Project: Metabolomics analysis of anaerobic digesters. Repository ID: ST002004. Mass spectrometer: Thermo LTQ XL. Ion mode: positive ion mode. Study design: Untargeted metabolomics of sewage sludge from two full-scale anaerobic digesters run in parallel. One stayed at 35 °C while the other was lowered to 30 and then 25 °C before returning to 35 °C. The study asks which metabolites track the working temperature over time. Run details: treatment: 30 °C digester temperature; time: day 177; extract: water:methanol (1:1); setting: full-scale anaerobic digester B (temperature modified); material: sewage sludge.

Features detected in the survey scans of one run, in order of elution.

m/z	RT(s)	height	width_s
164.107	1166	5.8e4	7
286.106	1166	9.6e3	8
464.306	1166	7.9e3	8
261.131	1166	7.6e3	14
117.113	1166	1.2e4	13
306.263	1167	1.1e4	20
114.892	1168	9.1e3	13
77.071	1169	1.6e4	42
166.114	1169	1.4e4	34
98.975	1169	1.3e4	7
406.202	1169	1.0e4	50
164.079	1170	1.6e4	20
164.140	1170	1.5e4	19
289.112	1170	1.1e4	28
302.305	1170	1.1e4	20
358.367	1170	9.6e3	14
109.076	1170	8.5e3	22
131.162	1170	7.7e3	15
364.091	1171	2.7e4	22
268.096	1171	1.7e4	11
237.979	1171	8.7e3	18
372.347	1171	8.0e3	14
64.015	1172	3.7e5	10
158.012	1173	6.0e4	32
146.094	1173	1.2e4	10
164.106	1174	5.1e4	13
146.093	1174	1.8e4	18
286.123	1175	8.9e3	6
287.116	1176	1.3e5	32
164.114	1176	4.4e4	9
218.996	1176	1.5e4	14
165.106	1177	1.8e4	11
165.115	1177	1.6e4	17
507.328	1177	1.2e4	28
79.990	1177	8.7e3	20
158.985	1178	1.0e4	29
193.143	1178	8.0e3	33
98.965	1178	7.6e3	8
267.172	1179	1.0e4	37
455.350	1179	7.9e3	6
286.107	1180	1.8e4	14
546.398	1180	8.9e3	9
164.107	1181	8.6e4	10
146.094	1181	1.9e4	11
155.154	1181	8.8e3	20
223.005	1182	1.0e4	11
98.975	1183	1.2e4	24
289.112	1183	8.8e3	23
64.015	1184	3.4e5	17
60.063	1185	2.7e4	47
164.116	1186	2.7e4	22
104.992	1186	9.5e3	42
61.047	1186	7.5e3	5
286.107	1187	2.1e4	10
213.934	1187	7.5e3	8
164.113	1190	4.8e4	10
164.124	1190	8.0e3	13
325.072	1191	1.7e4	10
306.263	1191	1.2e4	8
164.096	1191	1.0e4	5
406.202	1191	8.9e3	37
178.125	1192	2.1e4	12
158.987	1193	8.5e3	10
184.045	1193	8.3e3	8
458.347	1194	2.3e4	14
268.103	1194	1.6e4	23
326.067	1194	1.5e4	47
164.101	1194	1.1e4	11
358.368	1194	9.0e3	14
391.284	1195	1.1e4	84
64.015	1196	3.7e5	6
165.109	1196	2.8e5	15
199.180	1196	1.1e4	35
98.975	1196	1.1e4	26
114.892	1196	9.8e3	17
480.279	1196	8.3e3	24
81.987	1197	3.4e4	28
146.093	1198	2.6e4	4
120.966	1198	2.5e4	9
114.091	1198	1.5e4	16
105.042	1198	1.4e4	11
96.921	1198	9.5e3	23
158.985	1198	8.6e3	35
200.026	1199	1.9e4	4
77.071	1200	1.5e4	16
164.106	1201	5.8e4	7
59.061	1201	1.9e4	7
325.073	1201	1.8e4	8
118.086	1201	1.5e4	9
104.107	1201	1.2e4	9
146.094	1201	1.8e4	11
61.047	1201	8.6e3	27
268.097	1202	2.7e4	5
414.954	1202	9.6e3	5
112.896	1203	2.0e4	13
105.042	1203	1.0e4	22
158.996	1204	5.7e4	51
288.117	1204	1.3e4	41
165.109	1205	2.7e5	6
192.141	1208	5.5e4	88
